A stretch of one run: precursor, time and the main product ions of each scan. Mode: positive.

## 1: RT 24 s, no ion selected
strong (>30%): 469.300 479.400 494.900 510.600 520.500 530.600 571.700 597.400 638.400 649.600 664.000 715.200 730.700 781.900 807.500 848.600 859.600 879.600 889.600 925.400

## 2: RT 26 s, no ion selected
strong (>30%): 459.700 500.700 526.400 541.800 608.500 614.000 629.500 634.100 741.700 757.200 767.300 782.800 808.400 823.900 839.300 849.400 875.100 890.600 916.100 947.200

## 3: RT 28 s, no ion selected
strong (>30%): 460.500 532.600 552.800 558.300 593.800 599.600 601.900 604.100 616.400 645.200 686.300 696.400 722.000 737.500 763.100 784.400 804.200 829.800 881.000 902.000

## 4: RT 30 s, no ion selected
strong (>30%): 481.800 495.800 497.300 523.000 548.600 615.200 666.500 671.900 682.100 687.600 692.100 707.600 743.300 758.900 784.500 835.700 861.400 866.900 912.700 938.300

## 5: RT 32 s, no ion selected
strong (>30%): 503.400 513.600 566.000 580.200 605.800 621.300 646.800 672.400 688.000 713.600 723.700 739.100 776.100 790.400 816.000 831.500 841.700 867.200 882.700 934.000

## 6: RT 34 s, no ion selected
strong (>30%): 452.900 478.500 529.800 545.300 570.900 596.500 612.000 622.100 714.400 729.900 735.400 745.400 781.100 822.100 823.200 847.800 873.400 888.900 899.100 924.700

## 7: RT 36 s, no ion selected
strong (>30%): 510.200 576.900 602.500 633.400 653.700 669.200 694.800 720.400 735.900 787.100 802.600 809.500 812.700 828.300 838.300 843.700 853.800 879.500 905.000 930.700

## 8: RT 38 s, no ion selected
strong (>30%): 490.600 516.200 526.300 573.100 593.200 618.700 629.900 634.100 662.100 669.900 711.000 762.300 777.800 787.900 803.400 854.600 870.100 895.800 921.300 946.900

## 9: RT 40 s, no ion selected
strong (>30%): 470.900 496.500 522.100 547.800 563.300 573.300 614.400 629.900 681.200 691.400 706.800 732.400 758.100 814.800 834.900 887.200 891.500 917.200 927.200 942.900

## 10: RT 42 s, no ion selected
strong (>30%): 477.000 487.200 512.800 564.000 605.100 616.200 656.400 666.500 682.100 692.200 707.700 743.500 769.200 810.300 830.600 846.200 856.200 871.700 897.400 948.700

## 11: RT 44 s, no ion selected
strong (>30%): 457.500 477.800 493.300 519.000 525.700 554.700 555.800 570.200 611.300 621.500 637.000 672.700 709.600 723.900 749.600 785.400 836.700 862.400 877.900 903.500

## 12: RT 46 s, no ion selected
strong (>30%): 458.300 468.500 494.100 519.700 545.400 604.800 622.200 678.800 714.600 724.800 730.100 740.200 791.600 842.900 853.000 889.700 894.100 909.700 919.800 929.800

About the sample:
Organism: Homo sapiens
This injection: method: P264 scan; strain: hMEC FL2; material: mammary epithelial stem-like cells
Data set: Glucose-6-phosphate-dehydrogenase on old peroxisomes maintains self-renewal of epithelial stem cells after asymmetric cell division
